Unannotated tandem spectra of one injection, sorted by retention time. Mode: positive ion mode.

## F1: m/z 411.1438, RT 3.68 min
| ProductMz | norm. int. |
| --- | --- |
| 209.0752 | 11 |
| 256.0953 | 54 |
| 293.0806 | 18 |
| 300.0831 | 9 |
| 310.1091 | 13 |
| 338.1023 | 100 |
| 339.1039 | 26 |
| 340.1159 | 39 |
| 374.1403 | 17 |
| 392.1499 | 21 |

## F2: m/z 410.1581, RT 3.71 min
| ProductMz | norm. int. |
| --- | --- |
| 151.0376 | 100 |
| 291.0644 | 21 |
| 297.1577 | 18 |
| 321.0746 | 32 |
| 322.0726 | 19 |
| 337.0695 | 71 |
| 338.1023 | 24 |
| 340.0823 | 44 |
| 355.0964 | 25 |
| 391.1188 | 31 |

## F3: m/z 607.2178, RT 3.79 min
| ProductMz | norm. int. |
| --- | --- |
| 211.0939 | 7 |
| 426.1661 | 16 |
| 452.1457 | 13 |
| 453.1566 | 8 |
| 470.1566 | 100 |
| 471.1604 | 29 |
| 519.1701 | 7 |
| 547.1901 | 14 |
| 589.2010 | 7 |
| 607.2154 | 8 |

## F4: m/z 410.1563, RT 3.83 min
| ProductMz | norm. int. |
| --- | --- |
| 291.0637 | 37 |
| 319.0578 | 36 |
| 321.0739 | 51 |
| 337.0688 | 100 |
| 338.0790 | 17 |
| 339.0843 | 17 |
| 355.0954 | 19 |
| 373.1098 | 25 |
| 391.1177 | 53 |
| 392.1207 | 24 |

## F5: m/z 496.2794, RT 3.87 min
| ProductMz | norm. int. |
| --- | --- |
| 142.0851 | 6 |
| 176.1414 | 6 |
| 419.2321 | 100 |
| 420.2354 | 31 |
| 421.2370 | 4 |
| 436.2599 | 9 |
| 461.2429 | 3 |
| 479.2533 | 48 |
| 480.2564 | 16 |
| 496.2807 | 42 |

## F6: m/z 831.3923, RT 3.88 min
| ProductMz | norm. int. |
| --- | --- |
| 150.0894 | 50 |
| 164.1053 | 100 |
| 192.1004 | 60 |
| 220.0960 | 39 |
| 263.1370 | 44 |
| 392.1798 | 95 |
| 409.1755 | 36 |
| 440.2181 | 29 |
| 654.3148 | 36 |
| 831.3889 | 28 |

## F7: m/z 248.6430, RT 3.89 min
| ProductMz | norm. int. |
| --- | --- |
| 176.1411 | 7 |
| 182.0876 | 59 |
| 188.1444 | 5 |
| 191.0675 | 7 |
| 191.0953 | 12 |
| 200.0971 | 6 |
| 205.0860 | 17 |
| 212.1005 | 6 |
| 233.0789 | 100 |
| 240.1285 | 5 |

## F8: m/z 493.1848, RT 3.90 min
| ProductMz | norm. int. |
| --- | --- |
| 349.0697 | 29 |
| 403.1153 | 28 |
| 405.1313 | 33 |
| 419.0741 | 52 |
| 419.2336 | 100 |
| 420.0764 | 33 |
| 421.1283 | 44 |
| 423.1450 | 74 |
| 475.1119 | 44 |
| 479.2543 | 64 |

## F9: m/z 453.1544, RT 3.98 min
| ProductMz | norm. int. |
| --- | --- |
| 281.0815 | 24 |
| 321.0772 | 28 |
| 332.0687 | 26 |
| 334.0713 | 51 |
| 344.0537 | 43 |
| 362.0655 | 47 |
| 375.1239 | 23 |
| 380.0770 | 100 |
| 393.1339 | 31 |
| 404.1264 | 33 |

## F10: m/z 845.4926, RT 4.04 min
| ProductMz | norm. int. |
| --- | --- |
| 198.1261 | 45 |
| 227.1536 | 30 |
| 233.1633 | 28 |
| 261.1598 | 31 |
| 326.2222 | 72 |
| 332.1958 | 44 |
| 354.2173 | 100 |
| 492.2839 | 55 |
| 501.2875 | 56 |
| 845.4941 | 46 |

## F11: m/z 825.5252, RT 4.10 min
| ProductMz | norm. int. |
| --- | --- |
| 198.1259 | 37 |
| 227.1567 | 35 |
| 298.2114 | 27 |
| 340.2393 | 100 |
| 368.2327 | 81 |
| 369.2437 | 41 |
| 458.2966 | 46 |
| 481.3168 | 74 |
| 665.4382 | 31 |
| 825.5283 | 59 |

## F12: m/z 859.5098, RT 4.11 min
| ProductMz | norm. int. |
| --- | --- |
| 198.1271 | 38 |
| 227.1526 | 32 |
| 261.1591 | 36 |
| 332.1960 | 38 |
| 340.2375 | 100 |
| 368.2330 | 74 |
| 421.1282 | 30 |
| 492.2817 | 64 |
| 515.3010 | 60 |
| 859.5086 | 49 |

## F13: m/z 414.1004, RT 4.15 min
| ProductMz | norm. int. |
| --- | --- |
| 109.0984 | 11 |
| 123.0398 | 20 |
| 145.0984 | 12 |
| 147.1167 | 12 |
| 157.1020 | 16 |
| 197.1322 | 11 |
| 211.1451 | 14 |
| 242.0242 | 34 |
| 253.1955 | 100 |
| 254.1979 | 22 |

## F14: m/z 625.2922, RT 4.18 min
| ProductMz | norm. int. |
| --- | --- |
| 203.0500 | 5 |
| 237.1099 | 5 |
| 267.1216 | 5 |
| 540.0059 | 19 |
| 561.2132 | 9 |
| 605.1992 | 12 |
| 606.2013 | 5 |
| 622.0287 | 100 |
| 623.0327 | 19 |
| 625.2930 | 15 |

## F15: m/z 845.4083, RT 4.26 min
| ProductMz | norm. int. |
| --- | --- |
| 164.1053 | 100 |
| 192.1011 | 36 |
| 220.0957 | 28 |
| 263.1378 | 30 |
| 392.1814 | 65 |
| 423.1905 | 21 |
| 454.2322 | 25 |
| 583.2766 | 31 |
| 654.3151 | 28 |
| 845.4096 | 23 |

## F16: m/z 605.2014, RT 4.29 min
| ProductMz | norm. int. |
| --- | --- |
| 489.1536 | 63 |
| 490.1573 | 21 |
| 515.1329 | 20 |
| 533.1436 | 32 |
| 534.1473 | 10 |
| 543.2009 | 11 |
| 561.2113 | 27 |
| 562.2130 | 9 |
| 587.1917 | 20 |
| 605.2017 | 100 |

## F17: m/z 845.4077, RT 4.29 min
| ProductMz | norm. int. |
| --- | --- |
| 164.1054 | 100 |
| 192.1004 | 37 |
| 220.0957 | 27 |
| 263.1375 | 37 |
| 392.1808 | 68 |
| 423.1920 | 17 |
| 454.2324 | 22 |
| 583.2764 | 25 |
| 654.3122 | 25 |
| 845.4087 | 17 |

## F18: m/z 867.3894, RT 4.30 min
| ProductMz | norm. int. |
| --- | --- |
| 123.0413 | 6 |
| 123.0776 | 3 |
| 137.0554 | 3 |
| 253.1442 | 2 |
| 281.1302 | 3 |
| 311.1464 | 3 |
| 329.1576 | 3 |
| 425.2098 | 3 |
| 455.2279 | 3 |
| 867.3897 | 100 |

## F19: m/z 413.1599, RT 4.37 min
| ProductMz | norm. int. |
| --- | --- |
| 97.0624 | 5 |
| 151.0373 | 100 |
| 152.0404 | 12 |
| 209.0755 | 5 |
| 285.0747 | 7 |
| 299.0924 | 5 |
| 313.1071 | 11 |
| 323.0902 | 12 |
| 341.1025 | 15 |
| 411.2135 | 6 |

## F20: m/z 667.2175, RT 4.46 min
| ProductMz | norm. int. |
| --- | --- |
| 521.1238 | 7 |
| 539.1310 | 14 |
| 577.1495 | 9 |
| 593.1796 | 21 |
| 595.1605 | 28 |
| 596.1638 | 10 |
| 611.1921 | 19 |
| 612.1918 | 7 |
| 649.2084 | 16 |
| 667.2177 | 100 |

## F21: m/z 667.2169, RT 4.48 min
| ProductMz | norm. int. |
| --- | --- |
| 318.3002 | 10 |
| 539.1343 | 17 |
| 577.1555 | 9 |
| 593.1838 | 30 |
| 595.1594 | 32 |
| 596.1626 | 13 |
| 611.1999 | 12 |
| 649.2017 | 16 |
| 665.4340 | 9 |
| 667.2182 | 100 |

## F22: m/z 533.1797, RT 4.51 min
| ProductMz | norm. int. |
| --- | --- |
| 123.0394 | 7 |
| 137.0552 | 6 |
| 405.0614 | 19 |
| 433.1293 | 6 |
| 443.1133 | 8 |
| 461.1223 | 100 |
| 462.1262 | 27 |
| 463.1310 | 6 |
| 515.1710 | 5 |
| 533.1802 | 95 |

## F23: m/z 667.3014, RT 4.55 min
| ProductMz | norm. int. |
| --- | --- |
| 123.0404 | 4 |
| 437.1933 | 19 |
| 438.1976 | 5 |
| 530.2471 | 4 |
| 589.2703 | 18 |
| 590.2727 | 4 |
| 607.2779 | 7 |
| 649.2902 | 21 |
| 650.2905 | 9 |
| 667.3023 | 100 |

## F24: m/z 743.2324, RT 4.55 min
| ProductMz | norm. int. |
| --- | --- |
| 123.0392 | 14 |
| 181.0817 | 11 |
| 329.1571 | 26 |
| 437.1927 | 100 |
| 438.1969 | 25 |
| 615.1490 | 12 |
| 669.1927 | 10 |
| 687.2081 | 42 |
| 688.2099 | 17 |
| 743.2305 | 14 |

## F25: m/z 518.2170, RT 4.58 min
| ProductMz | norm. int. |
| --- | --- |
| 254.1171 | 16 |
| 282.0382 | 72 |
| 283.0432 | 14 |
| 336.0862 | 47 |
| 354.0966 | 100 |
| 355.1005 | 19 |
| 428.1475 | 24 |
| 500.2076 | 34 |
| 501.2085 | 15 |
| 518.2156 | 17 |

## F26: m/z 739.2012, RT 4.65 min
| ProductMz | norm. int. |
| --- | --- |
| 121.0603 | 14 |
| 123.0414 | 31 |
| 237.1078 | 21 |
| 363.0836 | 62 |
| 365.1455 | 14 |
| 373.1284 | 61 |
| 381.0923 | 100 |
| 382.0980 | 34 |
| 395.1154 | 17 |
| 739.2001 | 24 |

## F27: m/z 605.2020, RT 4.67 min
| ProductMz | norm. int. |
| --- | --- |
| 405.0579 | 8 |
| 421.0907 | 31 |
| 422.0954 | 8 |
| 447.0700 | 20 |
| 465.0820 | 31 |
| 475.1402 | 8 |
| 493.1483 | 15 |
| 519.1276 | 25 |
| 537.1383 | 100 |
| 538.1423 | 29 |

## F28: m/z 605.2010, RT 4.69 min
| ProductMz | norm. int. |
| --- | --- |
| 405.0592 | 9 |
| 421.0927 | 37 |
| 447.0693 | 18 |
| 465.0817 | 38 |
| 466.0861 | 11 |
| 475.1371 | 11 |
| 493.1513 | 14 |
| 519.1275 | 26 |
| 537.1397 | 100 |
| 538.1425 | 29 |

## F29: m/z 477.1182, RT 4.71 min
| ProductMz | norm. int. |
| --- | --- |
| 387.0513 | 17 |
| 405.0588 | 100 |
| 406.0636 | 20 |
| 407.0673 | 9 |
| 426.0746 | 19 |
| 441.0934 | 10 |
| 449.1239 | 10 |
| 459.1032 | 28 |
| 460.1104 | 11 |
| 477.1168 | 27 |

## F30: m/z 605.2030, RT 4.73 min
| ProductMz | norm. int. |
| --- | --- |
| 405.0596 | 9 |
| 421.0899 | 35 |
| 447.0694 | 16 |
| 465.0809 | 35 |
| 466.0866 | 9 |
| 493.1498 | 17 |
| 519.1288 | 22 |
| 537.1396 | 100 |
| 538.1426 | 33 |
| 539.1420 | 9 |

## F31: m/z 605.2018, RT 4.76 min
| ProductMz | norm. int. |
| --- | --- |
| 421.0917 | 33 |
| 422.0944 | 8 |
| 447.0710 | 20 |
| 465.0817 | 38 |
| 466.0838 | 9 |
| 475.1386 | 9 |
| 493.1487 | 13 |
| 519.1282 | 24 |
| 537.1390 | 100 |
| 538.1423 | 28 |

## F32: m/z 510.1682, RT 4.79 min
| ProductMz | norm. int. |
| --- | --- |
| 348.1148 | 3 |
| 378.0878 | 5 |
| 393.1104 | 3 |
| 422.1522 | 100 |
| 423.1563 | 29 |
| 424.1501 | 32 |
| 425.1455 | 10 |
| 432.1807 | 4 |
| 468.1552 | 7 |
| 510.1693 | 3 |

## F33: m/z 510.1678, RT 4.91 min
| ProductMz | norm. int. |
| --- | --- |
| 360.0793 | 2 |
| 378.0893 | 5 |
| 393.1115 | 3 |
| 422.1516 | 100 |
| 423.1541 | 27 |
| 424.1493 | 34 |
| 425.1475 | 10 |
| 426.1469 | 2 |
| 432.1792 | 4 |
| 468.1574 | 6 |

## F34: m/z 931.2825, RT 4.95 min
| ProductMz | norm. int. |
| --- | --- |
| 357.1326 | 100 |
| 358.1354 | 21 |
| 359.1422 | 3 |
| 529.1470 | 3 |
| 547.1586 | 5 |
| 548.1651 | 2 |
| 557.1453 | 3 |
| 575.1548 | 65 |
| 576.1586 | 22 |
| 577.1600 | 5 |

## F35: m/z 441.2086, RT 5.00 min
| ProductMz | norm. int. |
| --- | --- |
| 99.0425 | 100 |
| 123.0397 | 28 |
| 123.0786 | 11 |
| 132.0429 | 36 |
| 149.1324 | 10 |
| 195.0984 | 10 |
| 209.0806 | 10 |
| 237.1103 | 11 |
| 369.1798 | 14 |
| 439.2348 | 10 |

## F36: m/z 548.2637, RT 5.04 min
| ProductMz | norm. int. |
| --- | --- |
| 123.0393 | 13 |
| 280.0575 | 12 |
| 288.0982 | 8 |
| 296.0555 | 11 |
| 298.0696 | 10 |
| 470.2307 | 100 |
| 471.2354 | 43 |
| 472.2381 | 10 |
| 488.2438 | 8 |
| 530.2601 | 10 |

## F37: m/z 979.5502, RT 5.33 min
| ProductMz | norm. int. |
| --- | --- |
| 199.1057 | 21 |
| 334.1747 | 100 |
| 346.1733 | 52 |
| 360.1903 | 35 |
| 445.2424 | 70 |
| 446.2472 | 20 |
| 516.2790 | 23 |
| 542.2952 | 26 |
| 638.3888 | 27 |
| 841.4819 | 24 |

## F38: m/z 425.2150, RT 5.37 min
| ProductMz | norm. int. |
| --- | --- |
| 95.0817 | 8 |
| 193.0833 | 6 |
| 313.1057 | 13 |
| 327.0848 | 100 |
| 328.0874 | 17 |
| 341.1020 | 51 |
| 342.1082 | 88 |
| 343.1156 | 51 |
| 422.2092 | 7 |
| 423.2149 | 10 |

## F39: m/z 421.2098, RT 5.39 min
| ProductMz | norm. int. |
| --- | --- |
| 106.0643 | 8 |
| 150.0531 | 32 |
| 151.0550 | 22 |
| 152.0577 | 6 |
| 161.0954 | 6 |
| 209.0771 | 7 |
| 365.1527 | 7 |
| 419.2760 | 7 |
| 419.3080 | 7 |
| 421.2096 | 100 |

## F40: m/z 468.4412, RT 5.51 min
| ProductMz | norm. int. |
| --- | --- |
| 102.0897 | 14 |
| 123.1147 | 4 |
| 311.2935 | 64 |
| 312.2960 | 14 |
| 328.3199 | 14 |
| 368.3517 | 100 |
| 369.3556 | 25 |
| 370.3580 | 4 |
| 412.3790 | 3 |
| 468.4413 | 54 |

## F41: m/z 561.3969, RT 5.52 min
| ProductMz | norm. int. |
| --- | --- |
| 123.0393 | 1 |
| 137.0571 | 1 |
| 209.0766 | 1 |
| 232.0365 | 1 |
| 274.0820 | 10 |
| 275.0880 | 2 |
| 288.0981 | 11 |
| 289.0987 | 1 |
| 307.1511 | 1 |
| 561.3980 | 100 |

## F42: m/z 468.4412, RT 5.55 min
| ProductMz | norm. int. |
| --- | --- |
| 102.0896 | 11 |
| 123.0392 | 4 |
| 123.1141 | 6 |
| 133.0847 | 10 |
| 311.2941 | 58 |
| 312.2960 | 21 |
| 328.3221 | 12 |
| 368.3519 | 100 |
| 369.3540 | 22 |
| 468.4422 | 59 |

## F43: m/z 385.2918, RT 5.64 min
| ProductMz | norm. int. |
| --- | --- |
| 109.0992 | 9 |
| 121.0601 | 12 |
| 123.0392 | 10 |
| 123.1141 | 12 |
| 139.0755 | 11 |
| 153.0865 | 10 |
| 183.0625 | 22 |
| 255.1177 | 36 |
| 311.2973 | 10 |
| 385.2914 | 100 |

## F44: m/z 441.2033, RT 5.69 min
| ProductMz | norm. int. |
| --- | --- |
| 181.0850 | 37 |
| 183.0591 | 27 |
| 193.0831 | 29 |
| 223.0968 | 25 |
| 237.1107 | 41 |
| 255.1230 | 22 |
| 327.0872 | 100 |
| 328.0900 | 38 |
| 341.1029 | 48 |
| 342.1076 | 95 |

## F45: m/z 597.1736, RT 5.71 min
| ProductMz | norm. int. |
| --- | --- |
| 123.0408 | 6 |
| 181.0816 | 5 |
| 237.1061 | 6 |
| 295.1513 | 7 |
| 310.0807 | 100 |
| 311.0865 | 18 |
| 323.1425 | 6 |
| 363.0858 | 9 |
| 364.0915 | 32 |
| 365.0934 | 9 |

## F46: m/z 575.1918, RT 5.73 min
| ProductMz | norm. int. |
| --- | --- |
| 232.0351 | 5 |
| 233.0436 | 2 |
| 259.0937 | 3 |
| 287.0900 | 2 |
| 288.0986 | 100 |
| 289.1041 | 17 |
| 290.1048 | 2 |
| 529.1783 | 2 |
| 557.1819 | 2 |
| 575.1916 | 37 |

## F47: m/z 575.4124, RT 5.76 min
| ProductMz | norm. int. |
| --- | --- |
| 123.0400 | 1 |
| 181.0811 | 1 |
| 223.0926 | 1 |
| 286.0845 | 3 |
| 287.0872 | 1 |
| 288.0977 | 23 |
| 289.1011 | 5 |
| 329.1600 | 2 |
| 573.1713 | 1 |
| 575.4138 | 100 |

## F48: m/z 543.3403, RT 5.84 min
| ProductMz | norm. int. |
| --- | --- |
| 123.0402 | 5 |
| 181.0824 | 4 |
| 209.0789 | 3 |
| 232.1315 | 3 |
| 266.1490 | 3 |
| 407.2392 | 100 |
| 408.2435 | 22 |
| 409.2438 | 3 |
| 487.2791 | 4 |
| 543.3403 | 62 |

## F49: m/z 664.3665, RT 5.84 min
| ProductMz | norm. int. |
| --- | --- |
| 123.0403 | 19 |
| 123.0773 | 12 |
| 181.0837 | 10 |
| 195.0980 | 11 |
| 211.0933 | 13 |
| 237.1060 | 20 |
| 295.1411 | 12 |
| 329.1589 | 13 |
| 403.1936 | 9 |
| 664.3668 | 100 |

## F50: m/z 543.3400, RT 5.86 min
| ProductMz | norm. int. |
| --- | --- |
| 123.0395 | 6 |
| 181.0847 | 8 |
| 321.1812 | 25 |
| 322.1834 | 22 |
| 323.1859 | 6 |
| 396.2560 | 6 |
| 407.2404 | 29 |
| 408.2458 | 7 |
| 487.2738 | 16 |
| 543.3394 | 100 |

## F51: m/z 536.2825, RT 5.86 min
| ProductMz | norm. int. |
| --- | --- |
| 265.1172 | 12 |
| 265.1898 | 8 |
| 293.1851 | 12 |
| 307.1505 | 43 |
| 321.1803 | 100 |
| 322.1837 | 7 |
| 339.1920 | 7 |
| 395.2533 | 45 |
| 396.2585 | 7 |
| 469.3248 | 8 |

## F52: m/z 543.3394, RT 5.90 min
| ProductMz | norm. int. |
| --- | --- |
| 123.0396 | 9 |
| 123.0798 | 8 |
| 137.0551 | 8 |
| 139.0750 | 6 |
| 181.0809 | 6 |
| 195.1013 | 6 |
| 209.0760 | 7 |
| 407.2414 | 100 |
| 408.2431 | 16 |
| 543.3397 | 22 |

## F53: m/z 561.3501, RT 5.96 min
| ProductMz | norm. int. |
| --- | --- |
| 97.0626 | 9 |
| 123.0412 | 10 |
| 181.0818 | 11 |
| 197.0781 | 12 |
| 209.0751 | 15 |
| 223.0926 | 20 |
| 306.1313 | 9 |
| 389.2357 | 9 |
| 559.3829 | 9 |
| 561.3487 | 100 |

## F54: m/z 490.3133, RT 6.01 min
| ProductMz | norm. int. |
| --- | --- |
| 109.0626 | 2 |
| 123.0403 | 4 |
| 223.0947 | 2 |
| 431.3440 | 2 |
| 432.2366 | 4 |
| 434.2490 | 7 |
| 487.3629 | 7 |
| 488.2985 | 23 |
| 488.3689 | 4 |
| 490.3138 | 100 |

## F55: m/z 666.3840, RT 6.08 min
| ProductMz | norm. int. |
| --- | --- |
| 123.0400 | 6 |
| 151.0711 | 10 |
| 266.1475 | 12 |
| 280.1652 | 6 |
| 295.1514 | 22 |
| 309.1667 | 14 |
| 407.2402 | 100 |
| 408.2424 | 26 |
| 423.2364 | 11 |
| 567.3104 | 8 |

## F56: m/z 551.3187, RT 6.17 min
| ProductMz | norm. int. |
| --- | --- |
| 123.0390 | 4 |
| 179.0656 | 3 |
| 195.0992 | 3 |
| 267.1232 | 4 |
| 295.1469 | 3 |
| 393.1894 | 5 |
| 495.2550 | 15 |
| 496.2593 | 5 |
| 549.3458 | 4 |
| 551.3189 | 100 |

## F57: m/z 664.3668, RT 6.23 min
| ProductMz | norm. int. |
| --- | --- |
| 123.0399 | 19 |
| 151.0711 | 26 |
| 266.1474 | 23 |
| 293.1340 | 72 |
| 307.1503 | 100 |
| 309.1664 | 36 |
| 375.1909 | 33 |
| 407.2400 | 74 |
| 421.2177 | 36 |
| 449.2648 | 42 |

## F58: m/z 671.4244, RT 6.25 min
| ProductMz | norm. int. |
| --- | --- |
| 123.0402 | 1 |
| 151.0707 | 1 |
| 329.1585 | 1 |
| 360.2135 | 37 |
| 361.2167 | 7 |
| 407.2400 | 35 |
| 408.2452 | 7 |
| 615.3626 | 3 |
| 669.4080 | 2 |
| 671.4247 | 100 |

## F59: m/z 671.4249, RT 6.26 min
| ProductMz | norm. int. |
| --- | --- |
| 123.0387 | 2 |
| 151.0714 | 2 |
| 360.2135 | 48 |
| 361.2178 | 10 |
| 407.2396 | 47 |
| 408.2438 | 10 |
| 409.2455 | 2 |
| 615.3600 | 6 |
| 669.4050 | 2 |
| 671.4248 | 100 |

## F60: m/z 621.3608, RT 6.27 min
| ProductMz | norm. int. |
| --- | --- |
| 519.2924 | 3 |
| 520.3010 | 2 |
| 521.3084 | 6 |
| 522.3093 | 2 |
| 540.0052 | 2 |
| 565.2937 | 2 |
| 618.3599 | 2 |
| 619.3607 | 1 |
| 619.4359 | 1 |
| 621.3612 | 100 |

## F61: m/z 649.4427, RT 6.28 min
| ProductMz | norm. int. |
| --- | --- |
| 299.1749 | 23 |
| 317.1479 | 23 |
| 317.1847 | 83 |
| 318.1856 | 14 |
| 343.1688 | 19 |
| 345.1805 | 100 |
| 346.1836 | 31 |
| 373.2448 | 14 |
| 389.1724 | 41 |
| 401.2415 | 23 |

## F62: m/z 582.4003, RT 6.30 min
| ProductMz | norm. int. |
| --- | --- |
| 169.0481 | 23 |
| 204.1371 | 25 |
| 230.1164 | 86 |
| 232.1320 | 100 |
| 248.1271 | 22 |
| 258.1121 | 18 |
| 276.1225 | 84 |
| 294.1330 | 28 |
| 304.1175 | 43 |
| 322.1280 | 53 |

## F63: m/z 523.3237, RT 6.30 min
| ProductMz | norm. int. |
| --- | --- |
| 179.0657 | 2 |
| 237.1118 | 2 |
| 465.2451 | 8 |
| 466.2486 | 2 |
| 467.2617 | 6 |
| 521.3088 | 79 |
| 523.3243 | 100 |

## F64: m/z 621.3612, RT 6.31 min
| ProductMz | norm. int. |
| --- | --- |
| 123.0384 | 14 |
| 123.0788 | 17 |
| 169.0861 | 12 |
| 209.0793 | 11 |
| 293.1314 | 15 |
| 329.1546 | 12 |
| 540.0070 | 20 |
| 619.3664 | 17 |
| 619.4413 | 23 |
| 621.3619 | 100 |

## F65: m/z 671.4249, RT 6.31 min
| ProductMz | norm. int. |
| --- | --- |
| 123.0398 | 18 |
| 137.0573 | 10 |
| 181.0794 | 14 |
| 360.2128 | 47 |
| 375.1926 | 13 |
| 376.1913 | 12 |
| 407.2388 | 56 |
| 449.2628 | 13 |
| 450.2670 | 25 |
| 671.4247 | 100 |

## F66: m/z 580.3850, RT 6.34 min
| ProductMz | norm. int. |
| --- | --- |
| 123.0412 | 19 |
| 179.0322 | 13 |
| 206.0778 | 12 |
| 230.1163 | 100 |
| 231.1202 | 15 |
| 232.1331 | 21 |
| 274.1060 | 24 |
| 276.1220 | 64 |
| 302.1015 | 20 |
| 320.1136 | 13 |

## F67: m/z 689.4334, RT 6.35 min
| ProductMz | norm. int. |
| --- | --- |
| 123.0391 | 11 |
| 137.0556 | 7 |
| 195.0956 | 6 |
| 255.1177 | 7 |
| 307.0931 | 11 |
| 329.1559 | 9 |
| 353.1728 | 10 |
| 381.1716 | 11 |
| 686.4409 | 9 |
| 689.4346 | 100 |

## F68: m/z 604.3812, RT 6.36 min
| ProductMz | norm. int. |
| --- | --- |
| 123.0402 | 7 |
| 195.0959 | 4 |
| 197.0771 | 4 |
| 251.1068 | 7 |
| 329.1549 | 4 |
| 353.1708 | 7 |
| 546.3051 | 6 |
| 548.3200 | 9 |
| 602.3658 | 49 |
| 604.3817 | 100 |

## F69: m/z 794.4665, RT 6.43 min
| ProductMz | norm. int. |
| --- | --- |
| 123.0391 | 15 |
| 137.0547 | 13 |
| 151.0713 | 11 |
| 266.1489 | 33 |
| 279.1556 | 20 |
| 295.1503 | 18 |
| 407.2403 | 100 |
| 408.2450 | 23 |
| 423.2355 | 51 |
| 535.3227 | 22 |

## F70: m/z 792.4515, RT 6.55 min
| ProductMz | norm. int. |
| --- | --- |
| 151.0713 | 15 |
| 266.1476 | 19 |
| 293.1335 | 28 |
| 307.1520 | 59 |
| 309.1641 | 15 |
| 407.2393 | 100 |
| 408.2423 | 22 |
| 421.2192 | 91 |
| 549.3031 | 16 |
| 693.3843 | 12 |

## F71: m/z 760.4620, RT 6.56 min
| ProductMz | norm. int. |
| --- | --- |
| 123.0397 | 42 |
| 137.0557 | 43 |
| 181.0804 | 30 |
| 184.0727 | 30 |
| 209.0779 | 26 |
| 255.1207 | 25 |
| 383.2151 | 29 |
| 385.1871 | 24 |
| 387.1974 | 32 |
| 760.4579 | 100 |

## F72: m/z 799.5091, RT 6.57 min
| ProductMz | norm. int. |
| --- | --- |
| 123.0403 | 3 |
| 279.1562 | 14 |
| 360.2183 | 2 |
| 407.2408 | 8 |
| 488.2956 | 4 |
| 663.4069 | 15 |
| 664.4088 | 6 |
| 743.4432 | 3 |
| 797.4927 | 4 |
| 799.5078 | 100 |

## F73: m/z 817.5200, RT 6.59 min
| ProductMz | norm. int. |
| --- | --- |
| 123.0400 | 9 |
| 181.0812 | 6 |
| 195.0987 | 7 |
| 197.0772 | 5 |
| 209.0765 | 7 |
| 237.1085 | 6 |
| 255.1198 | 5 |
| 269.1359 | 5 |
| 815.4869 | 8 |
| 817.5206 | 100 |

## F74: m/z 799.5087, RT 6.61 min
| ProductMz | norm. int. |
| --- | --- |
| 151.0717 | 4 |
| 219.1220 | 3 |
| 279.1555 | 2 |
| 407.2402 | 47 |
| 408.2434 | 9 |
| 488.2977 | 37 |
| 489.3020 | 10 |
| 663.4084 | 12 |
| 664.4112 | 4 |
| 799.5084 | 100 |

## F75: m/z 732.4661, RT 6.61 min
| ProductMz | norm. int. |
| --- | --- |
| 602.3294 | 1 |
| 674.3889 | 1 |
| 676.4029 | 5 |
| 677.4058 | 2 |
| 730.4508 | 9 |
| 732.4659 | 100 |

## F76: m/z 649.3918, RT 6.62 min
| ProductMz | norm. int. |
| --- | --- |
| 197.0754 | 8 |
| 204.1362 | 12 |
| 307.1490 | 6 |
| 329.1562 | 8 |
| 374.2278 | 6 |
| 448.3057 | 21 |
| 548.3568 | 10 |
| 550.3732 | 6 |
| 593.3286 | 9 |
| 649.3931 | 100 |

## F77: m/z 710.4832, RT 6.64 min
| ProductMz | norm. int. |
| --- | --- |
| 284.1265 | 74 |
| 286.1421 | 47 |
| 302.1380 | 70 |
| 312.1224 | 26 |
| 330.1324 | 100 |
| 348.1434 | 68 |
| 358.1271 | 28 |
| 376.1375 | 93 |
| 386.1951 | 45 |
| 404.2054 | 26 |

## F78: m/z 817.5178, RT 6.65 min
| ProductMz | norm. int. |
| --- | --- |
| 123.0382 | 1 |
| 181.0811 | 1 |
| 209.0769 | 1 |
| 255.1181 | 1 |
| 645.4088 | 1 |
| 732.4584 | 1 |
| 761.4543 | 3 |
| 762.4583 | 1 |
| 814.5338 | 1 |
| 817.5176 | 100 |

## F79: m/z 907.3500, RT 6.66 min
| ProductMz | norm. int. |
| --- | --- |
| 123.0422 | 2 |
| 209.0751 | 2 |
| 295.1461 | 1 |
| 407.2398 | 3 |
| 488.2989 | 1 |
| 651.4055 | 15 |
| 652.4142 | 3 |
| 904.5453 | 2 |
| 905.4701 | 2 |
| 907.3494 | 100 |

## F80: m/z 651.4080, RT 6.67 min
| ProductMz | norm. int. |
| --- | --- |
| 279.1559 | 4 |
| 521.2731 | 2 |
| 593.3275 | 3 |
| 594.3345 | 1 |
| 595.3456 | 6 |
| 596.3484 | 2 |
| 649.3925 | 37 |
| 651.4083 | 100 |

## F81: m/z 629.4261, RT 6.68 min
| ProductMz | norm. int. |
| --- | --- |
| 175.0728 | 18 |
| 203.0685 | 63 |
| 221.0802 | 34 |
| 249.0748 | 17 |
| 249.1476 | 21 |
| 277.1422 | 100 |
| 278.1467 | 18 |
| 305.1378 | 42 |
| 351.2152 | 21 |
| 379.2122 | 23 |

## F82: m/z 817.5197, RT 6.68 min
| ProductMz | norm. int. |
| --- | --- |
| 123.0406 | 3 |
| 137.0534 | 2 |
| 181.0834 | 2 |
| 195.0977 | 2 |
| 223.0926 | 2 |
| 237.1107 | 2 |
| 761.4517 | 3 |
| 814.5286 | 3 |
| 815.5207 | 2 |
| 817.5198 | 100 |

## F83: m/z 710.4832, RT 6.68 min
| ProductMz | norm. int. |
| --- | --- |
| 123.0409 | 38 |
| 284.1273 | 91 |
| 302.1378 | 63 |
| 330.1294 | 49 |
| 348.1440 | 38 |
| 358.1996 | 100 |
| 376.1385 | 71 |
| 386.1951 | 62 |
| 387.1996 | 40 |
| 460.2655 | 44 |

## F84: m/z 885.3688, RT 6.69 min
| ProductMz | norm. int. |
| --- | --- |
| 123.0409 | 68 |
| 137.0567 | 61 |
| 181.0812 | 75 |
| 195.0974 | 72 |
| 197.0771 | 82 |
| 209.0748 | 100 |
| 211.0909 | 63 |
| 237.1089 | 94 |
| 239.0882 | 62 |
| 883.4980 | 86 |

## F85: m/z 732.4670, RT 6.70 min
| ProductMz | norm. int. |
| --- | --- |
| 123.0390 | 2 |
| 137.0572 | 1 |
| 197.0788 | 1 |
| 209.0786 | 2 |
| 255.1191 | 3 |
| 674.3812 | 2 |
| 676.4022 | 5 |
| 677.4094 | 2 |
| 730.4519 | 24 |
| 732.4670 | 100 |

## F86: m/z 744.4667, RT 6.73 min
| ProductMz | norm. int. |
| --- | --- |
| 123.0396 | 1 |
| 390.1552 | 1 |
| 614.3282 | 1 |
| 688.4045 | 6 |
| 689.4057 | 2 |
| 690.4179 | 3 |
| 691.4209 | 1 |
| 744.4668 | 100 |

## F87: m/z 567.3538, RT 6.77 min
| ProductMz | norm. int. |
| --- | --- |
| 123.0399 | 29 |
| 187.0749 | 72 |
| 205.0844 | 25 |
| 215.0699 | 95 |
| 233.0806 | 58 |
| 261.0762 | 30 |
| 261.1479 | 30 |
| 275.1281 | 26 |
| 289.1431 | 100 |
| 317.1386 | 59 |

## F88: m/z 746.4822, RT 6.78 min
| ProductMz | norm. int. |
| --- | --- |
| 123.0399 | 6 |
| 137.0567 | 5 |
| 255.1189 | 6 |
| 329.1574 | 6 |
| 387.1918 | 3 |
| 663.4097 | 15 |
| 688.4037 | 4 |
| 690.4208 | 5 |
| 744.4669 | 100 |
| 746.4808 | 66 |

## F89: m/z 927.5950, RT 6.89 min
| ProductMz | norm. int. |
| --- | --- |
| 151.0714 | 3 |
| 219.1212 | 5 |
| 266.1476 | 3 |
| 279.1557 | 5 |
| 407.2413 | 14 |
| 408.2448 | 3 |
| 616.3832 | 13 |
| 617.3862 | 4 |
| 663.4120 | 5 |
| 927.5940 | 100 |

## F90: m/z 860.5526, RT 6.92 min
| ProductMz | norm. int. |
| --- | --- |
| 804.4899 | 2 |
| 805.4918 | 1 |
| 858.5384 | 9 |
| 860.5525 | 100 |

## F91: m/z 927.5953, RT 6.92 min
| ProductMz | norm. int. |
| --- | --- |
| 123.0411 | 4 |
| 266.1487 | 7 |
| 279.1563 | 7 |
| 360.2138 | 4 |
| 407.2415 | 23 |
| 408.2451 | 4 |
| 616.3821 | 11 |
| 663.4113 | 9 |
| 860.5524 | 4 |
| 927.5952 | 100 |

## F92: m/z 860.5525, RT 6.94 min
| ProductMz | norm. int. |
| --- | --- |
| 804.4882 | 3 |
| 805.4920 | 1 |
| 858.5372 | 12 |
| 860.5526 | 100 |

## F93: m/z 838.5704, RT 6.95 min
| ProductMz | norm. int. |
| --- | --- |
| 338.1385 | 22 |
| 356.1493 | 37 |
| 384.1443 | 56 |
| 402.1544 | 100 |
| 403.1576 | 23 |
| 420.1661 | 32 |
| 448.1605 | 43 |
| 458.2186 | 43 |
| 504.2231 | 21 |
| 514.2802 | 29 |

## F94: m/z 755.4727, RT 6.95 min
| ProductMz | norm. int. |
| --- | --- |
| 123.0395 | 2 |
| 223.0932 | 2 |
| 301.0677 | 2 |
| 319.0821 | 3 |
| 375.1458 | 2 |
| 403.2116 | 2 |
| 699.4096 | 2 |
| 700.4128 | 2 |
| 753.4572 | 6 |
| 755.4731 | 100 |

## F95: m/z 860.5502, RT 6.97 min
| ProductMz | norm. int. |
| --- | --- |
| 802.4709 | 2 |
| 804.4875 | 3 |
| 805.4869 | 1 |
| 858.5355 | 58 |
| 860.5503 | 100 |

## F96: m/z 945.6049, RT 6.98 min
| ProductMz | norm. int. |
| --- | --- |
| 121.0624 | 1 |
| 123.0403 | 1 |
| 221.1169 | 1 |
| 237.1086 | 1 |
| 407.2369 | 2 |
| 889.5441 | 2 |
| 941.6074 | 3 |
| 942.6140 | 4 |
| 943.5994 | 1 |
| 945.6049 | 100 |

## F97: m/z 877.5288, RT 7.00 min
| ProductMz | norm. int. |
| --- | --- |
| 123.0405 | 19 |
| 137.0558 | 17 |
| 181.0811 | 16 |
| 195.0982 | 22 |
| 197.0775 | 17 |
| 255.1191 | 17 |
| 874.5610 | 44 |
| 875.5236 | 46 |
| 875.6782 | 27 |
| 877.5320 | 100 |

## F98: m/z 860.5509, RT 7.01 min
| ProductMz | norm. int. |
| --- | --- |
| 123.0403 | 1 |
| 181.0824 | 1 |
| 209.0784 | 1 |
| 255.1226 | 1 |
| 459.2171 | 1 |
| 730.4141 | 1 |
| 804.4872 | 2 |
| 805.4932 | 1 |
| 858.5356 | 12 |
| 860.5515 | 100 |

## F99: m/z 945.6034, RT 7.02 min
| ProductMz | norm. int. |
| --- | --- |
| 123.0401 | 4 |
| 137.0553 | 3 |
| 181.0834 | 4 |
| 197.0738 | 4 |
| 209.0787 | 4 |
| 255.1207 | 3 |
| 779.4852 | 2 |
| 941.5961 | 3 |
| 942.6129 | 4 |
| 945.6042 | 100 |

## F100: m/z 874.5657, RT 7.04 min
| ProductMz | norm. int. |
| --- | --- |
| 816.4861 | 3 |
| 818.5037 | 2 |
| 872.5502 | 96 |
| 874.5649 | 100 |

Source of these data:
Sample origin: Pseudogymnoascus pannorum
Acquired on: impact HD
Preparation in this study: Fungi grown on Cheerios-based solid medium, extracted, and analysed by LC-MS/MS on a Bruker impact HD QTOF.
Study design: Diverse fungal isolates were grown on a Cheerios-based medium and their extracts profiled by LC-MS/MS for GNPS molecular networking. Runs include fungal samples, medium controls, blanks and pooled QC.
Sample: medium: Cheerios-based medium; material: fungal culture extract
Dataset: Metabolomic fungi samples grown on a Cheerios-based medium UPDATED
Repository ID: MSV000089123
